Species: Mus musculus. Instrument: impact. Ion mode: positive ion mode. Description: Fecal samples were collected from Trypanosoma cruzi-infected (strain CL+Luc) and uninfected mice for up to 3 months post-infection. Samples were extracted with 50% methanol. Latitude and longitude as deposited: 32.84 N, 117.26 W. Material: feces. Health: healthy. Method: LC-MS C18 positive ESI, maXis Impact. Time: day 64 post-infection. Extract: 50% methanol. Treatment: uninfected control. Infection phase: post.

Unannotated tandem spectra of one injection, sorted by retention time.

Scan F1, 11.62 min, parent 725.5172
strong (>30%): 706.1523 706.4841 706.8192 707.1557
medium (5-30%): 707.4929 721.4879 721.8304 722.1667 722.2281 722.4819
weak (<5%): 711.2247 711.4813 721.9799 722.7233

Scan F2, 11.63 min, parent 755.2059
strong (>30%): 409.2629 424.2745 424.7778 453.2963 482.3142 706.1509 706.4919 706.8226 707.1513
medium (5-30%): 117.0945 395.2591 438.2884 447.2905 540.3561

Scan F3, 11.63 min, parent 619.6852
strong (>30%): 409.2669 617.4196

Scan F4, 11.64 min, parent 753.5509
strong (>30%): 172.1118 409.7662 447.2915 511.3326 554.3737 706.1506 706.4893 706.8191 707.1526 737.5065 750.5100
medium (5-30%): 453.2932 467.8123 482.3200

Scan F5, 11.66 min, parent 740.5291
strong (>30%): 117.0945 431.2908 438.2848 447.2954 467.3125 489.3216 505.3381 525.3499 621.4187 679.4562 736.7396 736.9932 737.2416 737.5002

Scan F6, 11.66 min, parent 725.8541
strong (>30%): 706.1500 706.4838 706.8195
medium (5-30%): 409.2702 467.3161 525.3480 621.4166 679.4586 707.1558 707.4943 722.1594 722.2328 722.4915 722.7288

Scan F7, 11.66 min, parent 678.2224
strong (>30%): 226.9530 405.2549 533.3506 674.9667

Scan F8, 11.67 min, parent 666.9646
strong (>30%): 226.9503 663.4427 663.6903 663.9448 665.4436
medium (5-30%): 461.2970 475.3039 496.3253 519.3419 540.8572 562.3683 584.3822 652.9355 664.4286

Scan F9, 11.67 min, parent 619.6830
strong (>30%): 216.9235 525.3590 617.4202 617.4610

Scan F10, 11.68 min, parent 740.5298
strong (>30%): 117.0946 380.2499 402.2606 431.2832 433.2783 438.2870 460.8053 467.3100 496.3281 518.3394 736.7484 736.9944 737.2365 737.4974

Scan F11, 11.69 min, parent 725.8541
strong (>30%): 706.1529 706.4849 706.8204
medium (5-30%): 389.2498 409.2737 438.2926 447.2901 467.3061 467.8128 496.3323 621.4164 707.1596 722.2246 722.4874

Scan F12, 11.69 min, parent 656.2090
strong (>30%): 158.9655 641.9271 652.4310 652.6869 652.9434 653.1912 653.4295
medium (5-30%): 117.0953 176.0723 216.9239 226.9533 653.7728 654.4496

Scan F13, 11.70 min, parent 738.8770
strong (>30%): 736.4916 736.7391 736.9932 737.2429
medium (5-30%): 402.2592 409.2647 438.2830 460.3035 467.3121 489.3279 496.3370 518.3413 735.5010 735.8425

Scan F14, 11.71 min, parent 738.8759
strong (>30%): 736.4925 736.7421 736.9926 737.2476
medium (5-30%): 117.0939 402.2580 409.2681 431.2786 438.2885 489.3228 496.3287 518.3408 723.4848 735.5007

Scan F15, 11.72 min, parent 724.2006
strong (>30%): 380.2463 409.2675 438.2907 467.3126 496.3253 525.3542 525.8578 706.1542 706.4875 720.8235 721.1594 721.4927 721.8337 722.2299

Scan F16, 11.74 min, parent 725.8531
strong (>30%): 380.2473 389.2527 409.2675 438.2878 447.2932 467.3086 496.3306 525.3525 621.4208 679.4628 706.1494 706.4839 706.8203 707.1523

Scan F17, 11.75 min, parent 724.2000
strong (>30%): 380.2466 409.2664 438.2877 447.2941 467.3131 496.3308 496.8336 525.3529 621.4178 679.4597 706.1536 720.8206 721.1656 721.4951

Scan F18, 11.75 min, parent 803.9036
strong (>30%): 226.9508 380.2401 496.3296 526.3472 725.4955 725.8275 726.1641 726.5079 740.1832 740.5023 755.1945

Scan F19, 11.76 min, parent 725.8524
strong (>30%): 380.2470 389.2516 409.2690 438.2895 447.2920 467.3106 467.8104 496.3344 505.3346 525.3523 554.3752 679.4598 706.1515 706.4877

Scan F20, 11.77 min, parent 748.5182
strong (>30%): 725.4996 725.8329 726.1666 726.5042
medium (5-30%): 726.8375
weak (<5%): 725.3527 725.7184 726.6513 727.1671 727.5068 745.4880 745.8379 746.1691 746.4963

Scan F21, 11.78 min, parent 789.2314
strong (>30%): 226.9551 380.7434 475.2951 621.4256 725.5088 725.8297 726.1664 740.1699 740.5105 740.8390
medium (5-30%): 157.1244 409.2705 446.2865 741.1836

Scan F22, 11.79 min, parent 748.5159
strong (>30%): 725.4986 725.8333 726.1679 726.5012
medium (5-30%): 726.8375
weak (<5%): 725.1537 725.6401 727.1665 744.8498 745.1753 745.5073 745.8323 746.1654 746.2687

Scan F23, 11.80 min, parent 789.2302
strong (>30%): 725.5014 725.8253 726.1721 740.1694 740.5065 740.8427 741.1839
medium (5-30%): 380.7507 402.2621 446.2720 467.3033 496.8325 769.8466

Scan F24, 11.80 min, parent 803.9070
strong (>30%): 725.5084 725.8296 726.1774 726.4917 740.1745 740.5134
medium (5-30%): 226.9529 789.2164

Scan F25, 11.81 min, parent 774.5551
strong (>30%): 725.4971 725.8345 726.1693
medium (5-30%): 87.0470 424.2728 467.3178 482.3130 725.7644 726.4968 726.8287 727.1702 736.7310 754.8472 755.1835

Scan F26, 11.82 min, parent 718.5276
strong (>30%): 117.0942 380.2470 409.2677 438.2886 438.7884 447.2938 467.3092 467.8146 496.3337 496.8316 525.3521 554.3727 714.9773 715.2302

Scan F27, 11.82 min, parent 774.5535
strong (>30%): 725.4989 725.8346 726.1691
medium (5-30%): 157.1096 361.2182 366.2320 424.2673 438.2943 467.3015 726.5076 726.8348 755.1852 770.8682 772.5477

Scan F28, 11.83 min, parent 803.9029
strong (>30%): 725.4954 725.8412 726.1671 726.4977 740.5109 774.2023 774.5345
medium (5-30%): 788.8826

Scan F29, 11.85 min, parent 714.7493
strong (>30%): 117.0941 175.1344 380.2481 389.2496 409.2679 438.2905 438.7885 447.2937 467.3120 467.8112 496.3332 496.8331 525.3520 554.3730

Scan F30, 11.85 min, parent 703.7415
strong (>30%): 226.9514 389.2484 497.3217 688.9513 689.4553 700.2163 700.4745 700.7202

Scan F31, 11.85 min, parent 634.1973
strong (>30%): 158.9688 226.9523 631.4343

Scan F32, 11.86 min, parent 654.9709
strong (>30%): 216.9246 226.9537 489.8153 652.4430 652.6859 653.1790

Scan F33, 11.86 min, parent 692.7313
strong (>30%): 678.1910 689.2089 689.4584 689.7145
medium (5-30%): 89.0644 226.9546 525.3484 655.9401 656.1943 656.4402 677.9521 678.4609 678.7024 689.9694

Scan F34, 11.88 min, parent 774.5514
strong (>30%): 725.5040 725.8347 726.1724 726.4974
medium (5-30%): 117.0960 226.9491 395.2532 409.7725 424.2769 453.2932 496.3343 511.3407 540.3564 773.0230

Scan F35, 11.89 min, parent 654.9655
strong (>30%): 195.1129 216.9277 226.9523 409.2714 496.3327 547.0861 554.3694 652.6912 653.4062

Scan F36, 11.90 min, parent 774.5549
strong (>30%): 725.4987 725.8336 726.1699
medium (5-30%): 99.0828 117.0942 380.2384 409.2708 424.2776 482.3102 496.3328 511.3383 540.3600 726.5010 726.8392

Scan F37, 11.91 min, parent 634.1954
strong (>30%): 158.9671 170.0334 226.9543 631.4125

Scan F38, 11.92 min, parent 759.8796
strong (>30%): 117.0936 132.1046 158.9690 226.9565 380.2454 409.2669 438.2896 467.3086 740.1753 740.5125 740.8508 741.1780
medium (5-30%): 157.1261 409.7716

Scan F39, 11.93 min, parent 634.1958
strong (>30%): 158.9664 163.0036 176.0664 226.9529 631.3826 631.4460

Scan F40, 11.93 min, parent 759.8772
strong (>30%): 132.1069 438.2836 740.1812 740.5033 740.8398 741.1802 757.2744
medium (5-30%): 115.0798 117.0904 389.2520 460.3046 496.3396 723.4890 739.9927

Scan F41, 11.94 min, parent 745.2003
strong (>30%): 725.4998 725.8339 726.1666
medium (5-30%): 726.5001 726.8418 727.1760 741.5112
weak (<5%): 725.7337 725.9787 726.2341 741.1789 741.8439 743.0090 743.5352

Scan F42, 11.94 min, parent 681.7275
strong (>30%): 678.2047 678.4538 678.7093 678.9563
medium (5-30%): 666.9318 667.1992 667.6968 677.9565 679.4704

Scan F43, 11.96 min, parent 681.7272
strong (>30%): 446.2871 666.9395 667.1926 678.2054 678.4523 678.7126 678.9578 679.4541
medium (5-30%): 475.8099 504.3265 555.3605 677.9623 679.0560 679.2049

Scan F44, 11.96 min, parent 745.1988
strong (>30%): 725.4990 725.8333 726.1682 726.5029
medium (5-30%): 726.8354 727.1816
weak (<5%): 117.0939 175.1370 389.2484 703.9838 741.1656 741.5096 741.8464 743.2585

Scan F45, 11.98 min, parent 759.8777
strong (>30%): 81.0381 157.1087 216.9282 380.2482 402.2603 409.2698 460.3071 467.3108 489.3255 496.8304 505.3389 525.3502 547.3604 740.1610

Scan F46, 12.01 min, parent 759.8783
strong (>30%): 226.9526 380.2477 431.2831 438.2900 460.3039 460.8022 467.3082 518.3489 547.3624 679.4542 723.4841 737.5037 740.4991 745.1865

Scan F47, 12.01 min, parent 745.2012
strong (>30%): 725.4963 725.8321 726.1675
medium (5-30%): 175.1328 409.2653 438.2892 447.2881 496.3319 525.3539 554.3685 679.4589 726.5047 726.8365 743.0021

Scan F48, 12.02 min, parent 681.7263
strong (>30%): 678.4567 678.7061 679.4540
medium (5-30%): 226.9556 395.2574 417.2626 425.2670 468.8015 475.3059 620.4149 667.4449 670.7070 678.2196 678.9733

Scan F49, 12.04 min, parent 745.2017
strong (>30%): 725.5008 725.8319 726.1649
medium (5-30%): 186.1260 409.2671 438.2921 467.3117 496.3334 525.3549 554.3735 554.8766 679.4655 726.4996 737.4991

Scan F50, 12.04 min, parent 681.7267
strong (>30%): 158.9671 226.9570 417.2634 475.2992 504.3187 511.3417 541.3486 606.8900 678.2147 678.4515 679.4584

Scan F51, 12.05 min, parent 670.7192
strong (>30%): 216.9263 226.9516 667.1963 667.4450 667.6881 668.4415
medium (5-30%): 533.3441 555.3538 563.3688 598.4006 656.1885 656.9422 666.9460 667.7905

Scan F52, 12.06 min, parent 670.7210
strong (>30%): 226.9534 388.2396 584.3970 667.2043 667.4476 667.6980 667.7808 667.9473 668.1174
medium (5-30%): 216.9263 381.2403 496.3333 562.3780 668.7855

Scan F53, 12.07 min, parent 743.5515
strong (>30%): 725.4985 725.8317 740.2468 740.5000 740.7433
medium (5-30%): 438.2888 447.2926 467.3094 496.3302 726.1714 739.9973 740.1782 740.8449 740.9896

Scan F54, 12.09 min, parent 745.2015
strong (>30%): 380.2474 389.2513 409.2654 409.7702 438.2897 438.7893 447.2890 467.3118 496.3276 525.3508 725.4977 725.8324 726.1669 737.4952

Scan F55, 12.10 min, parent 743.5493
strong (>30%): 438.2896 739.9892 740.2405 740.4960 740.7460
medium (5-30%): 389.2503 409.2656 467.3129 496.3270 505.3342 679.4554 725.4911 740.8362 740.9958

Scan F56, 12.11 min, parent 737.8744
strong (>30%): 117.0935 351.2273 380.2475 409.2680 409.7701 438.2887 447.2916 467.3074 467.8139 496.3288 505.3321 525.3531 525.8505 554.3704

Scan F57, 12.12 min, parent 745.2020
strong (>30%): 380.2456 409.2670 438.2899 447.2932 467.3123 496.3290 525.3496 554.3726 621.4157 679.4631 725.4959 725.8358 729.4847 737.5044

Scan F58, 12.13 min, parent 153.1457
strong (>30%): 96.0845 98.0875 109.0789 110.0752 111.0939 124.0893 125.0853 125.1108 136.1037
medium (5-30%): 94.0668 123.0957 135.0920

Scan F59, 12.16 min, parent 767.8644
strong (>30%): 744.8500 745.1841 745.5182 745.8520
medium (5-30%): 746.1871
weak (<5%): 226.9546 745.2828 745.3981 745.7456 746.5255 751.2551 751.5096 765.1790 765.5160

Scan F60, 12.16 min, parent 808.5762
strong (>30%): 226.9538 745.1847 759.5239 759.8625 760.1955 760.5212
medium (5-30%): 216.9254 467.3126 467.8098 744.8470 745.5201 745.8536 760.8628 789.5524

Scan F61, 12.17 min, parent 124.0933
strong (>30%): 83.0645 122.0992 124.0903
medium (5-30%): 79.0587 105.0482 106.0689 107.0750 121.0924
weak (<5%): 62.9327 77.0430 80.0658 81.0732 84.0684 120.0843

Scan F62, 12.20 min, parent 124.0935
strong (>30%): 83.0633 122.0983 124.0905
medium (5-30%): 79.0573 106.0690 107.0654 121.0917
weak (<5%): 108.0681 120.0842

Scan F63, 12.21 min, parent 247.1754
strong (>30%): 124.0900 148.0897
medium (5-30%): 83.0658 125.0932 165.1155
weak (<5%): 107.0638 245.2040
